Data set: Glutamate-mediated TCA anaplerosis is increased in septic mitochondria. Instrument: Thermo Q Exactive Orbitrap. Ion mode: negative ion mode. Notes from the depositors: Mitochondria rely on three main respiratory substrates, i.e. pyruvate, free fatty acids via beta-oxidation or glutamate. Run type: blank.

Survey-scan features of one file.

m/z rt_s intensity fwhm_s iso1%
114.056 366 2.0e6 49 -
141.017 369 8.4e6 4 -
103.040 369 3.4e6 5 -
140.108 370 4.0e6 44 -
114.056 370 2.3e6 31 -
103.040 372 3.0e6 4 -
87.045 376 6.2e6 5 -
103.040 382 3.5e6 10 -
141.017 387 7.7e6 4 -
103.040 387 3.7e6 3 -
103.040 389 3.2e6 3 -
103.040 391 3.4e6 3 -
87.045 396 6.7e6 4 -
103.040 396 3.7e6 4 -
87.045 398 7.0e6 2 -
114.056 400 2.3e6 61 -
87.045 403 6.7e6 5 -
103.040 404 3.6e6 7 -
103.040 406 3.5e6 7 -
141.017 411 7.7e6 3 -
141.017 415 7.5e6 5 -
87.045 415 6.5e6 3 -
87.045 417 7.6e6 17 -
103.040 422 5.2e6 8 -
141.017 427 1.1e7 5 -
103.040 427 5.6e6 3 -
103.040 429 5.2e6 4 -
141.017 430 8.7e6 4 -
141.017 432 1.2e7 5 -
140.108 432 3.7e6 149 -
112.098 433 3.8e6 4 -
156.085 434 3.8e6 4 -
112.098 435 1.3e7 2 -
138.075 435 5.0e6 2 -
139.081 435 4.9e6 2 -
239.095 436 2.1e6 8 -
179.073 436 5.7e6 8 -
138.075 437 9.8e6 5 -
139.081 437 9.1e6 5 -
337.172 437 6.4e6 5 1
